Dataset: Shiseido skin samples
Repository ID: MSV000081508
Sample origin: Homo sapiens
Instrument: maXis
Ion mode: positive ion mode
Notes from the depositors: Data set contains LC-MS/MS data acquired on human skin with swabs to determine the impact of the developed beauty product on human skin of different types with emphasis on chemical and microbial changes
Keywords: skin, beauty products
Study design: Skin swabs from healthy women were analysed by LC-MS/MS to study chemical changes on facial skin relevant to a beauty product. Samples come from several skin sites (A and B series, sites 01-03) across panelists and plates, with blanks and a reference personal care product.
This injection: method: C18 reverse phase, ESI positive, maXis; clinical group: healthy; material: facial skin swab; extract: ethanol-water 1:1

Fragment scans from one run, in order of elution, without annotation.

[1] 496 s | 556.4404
m/z        Rel. Int.
91.0520    10
119.0850   8
121.0996   10
236.1994   8
241.1012   11
266.2091   8
292.2304   10
308.2226   31
334.2785   10
335.2793   13
405.1913   10
483.3573   9
553.4041   56
554.3333   11
554.3665   15
554.4128   27
554.8793   16
556.4363   100

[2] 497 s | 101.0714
m/z        Rel. Int.
98.0076    20
101.0724   100

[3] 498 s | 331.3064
m/z        Rel. Int.
80.9498    32
99.0640    52
131.0833   50
177.0674   33
277.8456   28
288.9086   22
294.3292   18
306.8716   27
309.6802   14
329.1958   26
329.2464   24
331.3037   100

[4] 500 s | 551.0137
m/z        Rel. Int.
87.0790    72
117.9604   65
133.0866   79
173.9946   73
238.9586   76
277.9049   85
284.8480   72
312.2739   90
411.3108   74
438.9622   98
515.4246   87
529.0090   68
531.4433   68
536.5200   90
536.9979   75
543.8771   60
547.5070   55
548.4265   100

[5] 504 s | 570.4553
m/z        Rel. Int.
117.9655   15
162.9013   13
254.1714   24
255.1910   12
321.2412   11
355.1131   13
358.9188   14
361.1978   17
395.2957   12
402.3428   15
403.7742   20
440.7529   12
498.2509   13
522.7985   14
537.0053   15
567.4146   14
567.4421   22
570.4488   100

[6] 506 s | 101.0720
m/z        Rel. Int.
100.0846   16
101.0726   100

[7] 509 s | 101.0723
m/z        Rel. Int.
88.0218    18
101.0714   100

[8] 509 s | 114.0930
m/z        Rel. Int.
113.0661   12
114.0246   4
114.0595   31
114.0896   100

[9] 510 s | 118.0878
m/z        Rel. Int.
118.0847   100
118.1242   14

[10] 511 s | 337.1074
m/z        Rel. Int.
167.1403   18
184.1689   16
257.2715   12
268.2634   23
293.8021   16
315.2026   15
321.2102   15
335.2081   7
337.1095   100

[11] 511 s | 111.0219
m/z        Rel. Int.
98.0072    100

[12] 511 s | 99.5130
m/z        Rel. Int.
81.9368    100

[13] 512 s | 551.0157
m/z        Rel. Int.
109.0997   15
117.1103   31
117.9572   18
161.1318   18
177.1147   19
236.9438   21
309.2730   15
343.2125   15
384.2563   16
390.9666   25
454.0109   16
510.4875   23
514.2651   16
520.7656   26
528.0839   23
530.0011   19
537.0001   100
537.9855   25

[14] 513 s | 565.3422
m/z        Rel. Int.
121.1083   14
178.1794   13
233.0688   15
247.0453   18
255.1028   17
271.8540   14
281.3051   19
282.2797   73
299.3010   14
300.3122   14
309.3284   19
310.3094   94
311.3159   34
417.2804   15
485.3157   12
485.3818   100
485.4391   17
561.4976   14

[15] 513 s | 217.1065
m/z        Rel. Int.
201.1083   15
217.1060   100

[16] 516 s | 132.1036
m/z        Rel. Int.
86.0977    65
116.9696   31
118.9682   30
124.9663   47
126.9610   36
132.1001   100

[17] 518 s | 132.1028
m/z        Rel. Int.
86.0970    17
91.0081    12
115.9641   18
124.9625   18
132.1038   100

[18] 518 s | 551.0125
m/z        Rel. Int.
115.9660   50
151.1099   24
171.1402   100
173.0804   25
201.0760   21
282.2814   73
296.8742   24
319.9306   23
339.9308   22
377.3051   24
382.7404   27
423.8075   25
528.9874   45
533.5105   23
536.9999   44
538.0060   22
543.3609   36
549.4402   30

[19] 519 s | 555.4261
m/z        Rel. Int.
134.1046   3
169.0560   3
171.1426   3
190.9059   2
281.2700   3
291.2171   2
299.2636   2
302.8471   2
342.7730   2
389.8832   2
443.3556   2
453.9596   2
511.2839   2
553.0579   2
553.3771   2
553.4290   5
553.5236   2
555.4233   100

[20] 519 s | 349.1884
m/z        Rel. Int.
104.0690   6
132.0416   1
171.0810   11
261.0583   9
271.2419   8
303.8324   10
342.9378   4
347.2141   6
349.1838   100

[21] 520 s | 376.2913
m/z        Rel. Int.
107.0845   100
190.8973   94
206.1494   75
270.2128   62
302.2602   62
308.2251   70
374.2115   48
374.7421   50

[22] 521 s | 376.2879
m/z        Rel. Int.
105.0712   19
190.9017   26
196.1326   35
217.1643   17
230.1956   20
233.1031   13
282.8444   20
295.1359   16
308.2148   19
359.2800   20
360.6667   9
374.2250   50
376.2922   100

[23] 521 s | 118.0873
m/z        Rel. Int.
115.9644   11
118.0855   100

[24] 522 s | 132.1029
m/z        Rel. Int.
86.0968    89
92.1179    25
115.9651   88
116.9712   90
132.1041   100

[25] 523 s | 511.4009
m/z        Rel. Int.
89.0594    4
184.9006   1
223.1529   6
257.2394   7
268.2619   6
271.1674   5
327.2547   6
472.9397   5
509.4705   5
511.3991   100

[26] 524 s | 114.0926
m/z        Rel. Int.
113.0700   7
114.0904   100

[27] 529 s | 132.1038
m/z        Rel. Int.
86.0964    46
118.9701   35
132.1029   100

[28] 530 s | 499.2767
m/z        Rel. Int.
162.9086   9
195.1763   2
209.9097   9
235.0306   4
284.8073   2
362.9213   8
431.1354   7
452.2074   4
455.1727   3
455.2628   2
467.3463   5
476.7729   8
497.3972   6
499.2798   100

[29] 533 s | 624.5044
m/z        Rel. Int.
95.0854    8
103.0734   8
115.0733   10
134.0907   9
223.0631   8
235.1580   10
236.1679   10
245.9418   9
247.9358   11
278.2095   8
308.2246   42
338.2412   12
358.2764   12
376.2861   29
378.2931   8
403.4125   8
622.0318   17
624.4975   100

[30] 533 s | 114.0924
m/z        Rel. Int.
113.0727   12
114.0558   10
114.0914   100
